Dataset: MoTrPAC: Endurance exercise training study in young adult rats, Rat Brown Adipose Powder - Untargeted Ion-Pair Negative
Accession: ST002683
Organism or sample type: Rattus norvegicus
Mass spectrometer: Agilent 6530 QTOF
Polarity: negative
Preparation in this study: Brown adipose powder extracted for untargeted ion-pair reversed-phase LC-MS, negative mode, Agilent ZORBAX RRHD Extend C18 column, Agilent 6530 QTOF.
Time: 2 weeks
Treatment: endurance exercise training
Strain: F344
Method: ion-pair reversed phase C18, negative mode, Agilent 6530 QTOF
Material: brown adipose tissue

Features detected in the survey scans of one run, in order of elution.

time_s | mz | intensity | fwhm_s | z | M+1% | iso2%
674 | 112.986 | 2.8e3 | 6 | - | - | -
674 | 571.854 | 2.7e3 | 9 | - | - | -
674 | 162.982 | 2.2e3 | 9 | - | - | -
675 | 1146.069 | 7.0e3 | 9 | 1 | 43 | 27
675 | 126.988 | 4.0e3 | 9 | - | - | -
675 | 945.132 | 3.8e3 | 6 | 1 | 26 | 15
675 | 1042.222 | 2.9e3 | 6 | 1 | 47 | -
675 | 125.983 | 2.2e3 | 10 | - | - | -
677 | 1159.102 | 5.3e3 | 6 | 1 | 55 | 25
677 | 561.540 | 4.9e3 | 9 | 2 | 43 | -
677 | 226.995 | 4.3e3 | 9 | - | - | -
678 | 1097.633 | 6.7e3 | 5 | 2 | 95 | -
678 | 546.075 | 6.3e3 | 6 | 2 | 39 | -
678 | 1127.094 | 5.9e3 | 6 | 1 | 43 | 42
678 | 1108.623 | 3.1e3 | 5 | 2 | 144 | -
678 | 838.127 | 2.9e3 | 6 | 1 | 33 | -
678 | 259.000 | 2.4e3 | 14 | - | - | -
678 | 209.005 | 2.1e3 | 6 | - | - | -
678 | 1115.641 | 2.0e3 | 5 | - | - | -
679 | 1104.149 | 3.8e3 | 5 | 2 | 104 | -
681 | 940.623 | 7.3e3 | 4 | 2 | 62 | -
681 | 1014.150 | 6.1e3 | 7 | 1 | 43 | 19
681 | 618.203 | 3.9e3 | 8 | 1 | 52 | -
681 | 951.613 | 2.8e3 | 4 | - | - | -
682 | 382.550 | 7.7e3 | 5 | 1 | 11 | -
682 | 814.089 | 2.3e3 | 8 | 1 | 35 | -
683 | 1182.634 | 8.9e3 | 5 | 2 | 84 | -
683 | 999.318 | 6.2e3 | 8 | 1 | 39 | 24
683 | 957.272 | 3.0e3 | 7 | 1 | 48 | -
683 | 760.983 | 2.4e3 | 6 | - | - | -
683 | 866.032 | 2.2e3 | 6 | - | - | -
683 | 804.057 | 2.1e3 | 6 | - | - | -
684 | 852.140 | 7.6e3 | 6 | 1 | 39 | 13
684 | 1193.624 | 4.6e3 | 6 | 2 | 83 | -
684 | 867.044 | 3.3e3 | 7 | 1 | 39 | 22
684 | 799.082 | 3.0e3 | 5 | - | - | -
684 | 886.061 | 2.7e3 | 8 | 1 | 27 | -
684 | 819.016 | 2.3e3 | 6 | - | - | -
685 | 798.094 | 3.3e3 | 7 | - | - | -
685 | 889.027 | 2.0e3 | 10 | 1 | 43 | -
687 | 1064.998 | 5.7e3 | 5 | 1 | 32 | 19
687 | 399.321 | 5.5e3 | 7 | 1 | 27 | -
687 | 415.210 | 2.6e3 | 3 | - | - | -
687 | 1149.974 | 2.5e3 | 5 | - | - | -
688 | 402.296 | 5.4e3 | 9 | 1 | 30 | -
688 | 549.167 | 3.2e3 | 7 | - | - | -
689 | 866.119 | 3.6e3 | 5 | 1 | 32 | 18
689 | 339.301 | 3.2e3 | 8 | - | - | -
689 | 226.994 | 3.1e3 | 14 | - | - | -
689 | 1191.988 | 2.9e3 | 7 | 1 | 35 | -
689 | 685.131 | 2.1e3 | 6 | - | - | -
690 | 1022.032 | 6.9e3 | 7 | 1 | 34 | 14
690 | 1107.010 | 4.3e3 | 7 | 1 | 39 | 16
690 | 432.181 | 4.0e3 | 7 | 1 | 32 | 18
690 | 780.121 | 3.4e3 | 6 | 1 | 29 | -
691 | 1055.345 | 5.9e3 | 5 | 1 | 56 | 27
691 | 1140.323 | 2.5e3 | 5 | 1 | 40 | -
692 | 366.265 | 1.0e4 | 7 | 1 | 21 | -
692 | 369.239 | 2.1e3 | 5 | - | - | -
692 | 1041.329 | 2.1e3 | 8 | 1 | 70 | -
694 | 836.148 | 2.6e3 | 7 | 1 | 33 | -
694 | 637.286 | 2.4e3 | 6 | 1 | 44 | -
694 | 849.507 | 2.0e3 | 8 | - | - | -
695 | 818.011 | 8.2e3 | 8 | 1 | 37 | -
695 | 866.157 | 6.5e3 | 7 | 1 | 40 | 17
695 | 888.140 | 3.2e3 | 5 | 1 | 23 | -
697 | 100.934 | 4.7e3 | 34 | - | - | -
697 | 818.512 | 3.2e3 | 9 | 2 | 94 | -
698 | 612.946 | 4.3e3 | 23 | - | - | -
699 | 1144.169 | 5.4e3 | 8 | 1 | 38 | 33
699 | 560.590 | 3.1e3 | 5 | 2 | 44 | -
700 | 1166.150 | 3.1e3 | 6 | 1 | 34 | -
701 | 477.184 | 6.8e3 | 5 | 1 | 23 | -
701 | 168.989 | 6.8e3 | 5 | - | - | -
703 | 316.921 | 7.9e3 | 37 | - | - | -
703 | 784.150 | 7.6e3 | 6 | 1 | 30 | 14
704 | 1104.178 | 2.9e3 | 6 | 1 | 45 | -
704 | 357.312 | 2.7e3 | 9 | - | - | -
704 | 953.138 | 2.0e3 | 8 | 1 | 38 | -
706 | 756.182 | 4.4e3 | 6 | 1 | 36 | -
708 | 485.335 | 3.0e3 | 9 | 1 | 38 | -
710 | 822.134 | 5.7e3 | 6 | 1 | 40 | -
710 | 259.001 | 3.3e3 | 6 | - | - | -
714 | 63.993 | 4.1e3 | 41 | - | - | -
715 | 180.990 | 3.2e3 | 10 | - | - | -
716 | 62.990 | 2.5e3 | 16 | - | - | -
717 | 864.180 | 4.9e3 | 7 | 1 | 39 | 13
717 | 343.260 | 4.4e3 | 10 | - | - | -
717 | 276.995 | 2.3e3 | 5 | - | - | -
718 | 276.992 | 2.4e3 | 9 | - | - | -
719 | 244.986 | 5.7e3 | 8 | - | - | -
721 | 571.854 | 8.0e3 | 31 | - | - | -
721 | 357.312 | 3.5e3 | 8 | - | - | -
721 | 880.176 | 3.0e3 | 6 | 1 | 43 | -
722 | 486.876 | 7.2e3 | 33 | - | - | -
722 | 741.809 | 6.5e3 | 31 | 1 | 9 | -
722 | 911.764 | 5.7e3 | 18 | - | - | -
722 | 1081.719 | 3.7e3 | 22 | - | - | -
723 | 996.742 | 5.0e3 | 23 | - | - | -
723 | 161.914 | 4.0e3 | 26 | - | - | -
